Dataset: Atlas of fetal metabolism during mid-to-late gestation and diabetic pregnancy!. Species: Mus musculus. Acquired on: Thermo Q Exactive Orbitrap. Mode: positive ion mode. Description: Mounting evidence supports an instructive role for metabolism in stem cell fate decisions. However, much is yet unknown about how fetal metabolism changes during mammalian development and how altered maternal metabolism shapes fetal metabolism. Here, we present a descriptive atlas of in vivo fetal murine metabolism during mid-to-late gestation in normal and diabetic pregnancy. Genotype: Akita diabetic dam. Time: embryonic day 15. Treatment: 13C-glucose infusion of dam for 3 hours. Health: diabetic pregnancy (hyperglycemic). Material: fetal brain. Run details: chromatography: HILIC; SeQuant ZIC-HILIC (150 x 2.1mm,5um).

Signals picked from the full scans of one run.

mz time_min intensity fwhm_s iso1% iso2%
226.0445 5.92 9.9e4 28 - -
157.0969 5.92 9.1e4 41 - -
498.2788 5.92 8.1e4 34 - -
253.1153 5.92 8.1e4 22 - -
420.3178 5.92 5.4e4 308 - -
232.1307 5.92 4.5e4 16 - -
182.1074 5.92 3.6e4 13 - -
294.0608 5.92 3.1e4 19 - -
198.0886 5.97 1.8e5 22 - -
286.1751 5.97 1.1e5 34 - -
309.1468 5.97 1.1e5 31 - -
147.0438 5.97 9.8e4 19 - -
254.1228 5.97 9.7e4 22 - -
219.1333 5.97 8.2e4 47 - -
231.1698 5.97 7.5e4 22 - -
119.0490 5.97 7.4e4 25 - -
123.0441 5.97 7.1e4 16 - -
297.1436 5.97 7.0e4 25 - -
372.0815 5.97 5.6e4 16 - -
119.0665 5.97 5.4e4 16 - -
176.0914 5.97 5.3e4 38 - -
119.0460 5.97 4.9e4 16 - -
352.1066 5.97 4.4e4 16 - -
73.0758 5.97 4.0e4 22 - -
152.0706 5.97 3.7e4 28 - -
284.0978 5.97 3.4e4 16 - -
231.2266 5.97 3.2e4 19 - -
233.1486 5.97 2.8e4 35 - -
70.0594 5.97 2.4e4 16 - -
320.1596 5.97 2.1e4 26 - -
229.1542 6.03 1.6e5 25 - -
158.0922 6.03 1.2e5 22 - -
371.1114 6.03 7.6e4 19 - -
204.0626 6.03 6.3e4 19 - -
117.0567 6.03 6.2e4 22 - -
144.0653 6.03 5.4e4 47 - -
329.1638 6.08 1.8e5 34 - -
72.0724 6.08 1.2e5 28 - -
188.0347 6.08 1.2e5 19 - -
118.1107 6.08 1.1e5 25 - -
160.1127 6.13 1.1e5 12 - -
329.1532 6.13 1.0e5 31 - -
247.1284 6.13 4.4e4 50 - -
160.1263 6.18 2.4e5 25 - -
160.1550 6.18 2.0e5 22 - -
160.1863 6.18 1.7e5 12 - -
160.1245 6.18 1.0e5 22 - -
369.2119 6.18 6.1e4 28 - -
364.1162 6.18 5.9e4 15 - -
123.0404 6.18 5.0e4 35 - -
146.9802 6.18 4.7e4 25 - -
407.1097 6.18 3.2e4 22 - -
160.0794 6.23 2.3e5 19 - -
116.0968 6.23 7.7e4 31 - -
160.1052 6.23 6.2e4 19 - -
130.1589 6.23 5.7e4 22 - -
85.0280 6.23 4.7e4 15 - -
97.9916 6.23 2.8e4 53 - -
203.1388 6.28 1.4e5 34 - -
161.1302 6.28 1.1e5 25 - -
213.0631 6.28 1.0e5 22 - -
112.0758 6.28 4.8e4 16 - -
228.1073 6.28 4.1e4 25 - -
393.1676 6.28 3.2e4 44 - -
101.0712 6.28 2.2e4 41 - -
160.1881 6.34 1.8e5 13 - -
596.2151 6.34 1.1e5 25 23 -
276.1434 6.34 4.6e4 16 - -
362.1201 6.34 4.5e4 16 - -
103.0392 6.34 3.9e4 16 - -
148.0423 6.34 3.6e4 19 - -
166.1436 6.34 3.5e4 44 - -
270.1189 6.34 3.2e4 22 - -
269.0388 6.39 1.6e5 19 - -
162.0806 6.39 1.3e5 28 - -
160.1575 6.39 9.8e4 22 - -
183.0430 6.39 8.9e4 22 - -
144.1016 6.39 8.1e4 25 - -
102.0915 6.39 6.0e4 31 - -
162.1452 6.39 5.7e4 35 - -
230.0419 6.39 5.4e4 19 - -
175.0817 6.39 4.4e4 16 - -
104.0732 6.39 3.3e4 22 - -
104.0424 6.39 2.4e4 38 - -
262.1280 6.44 7.9e4 19 - -
139.0177 6.44 5.7e4 53 - -
279.1179 6.44 4.1e4 19 - -
228.1225 6.44 3.7e4 41 - -
275.1342 6.44 3.4e4 19 - -
329.0042 6.44 2.9e4 35 - -
202.0709 6.49 2.4e5 22 - -
259.0920 6.49 1.2e5 19 - -
203.0741 6.49 1.0e5 19 - -
225.0712 6.49 9.1e4 25 - -
204.0775 6.49 7.6e4 19 - -
209.0724 6.49 6.8e4 13 - -
252.1436 6.49 5.8e4 131 - -
206.0623 6.49 5.3e4 16 - -
413.0961 6.49 4.9e4 16 - -
168.0763 6.49 4.8e4 19 - -
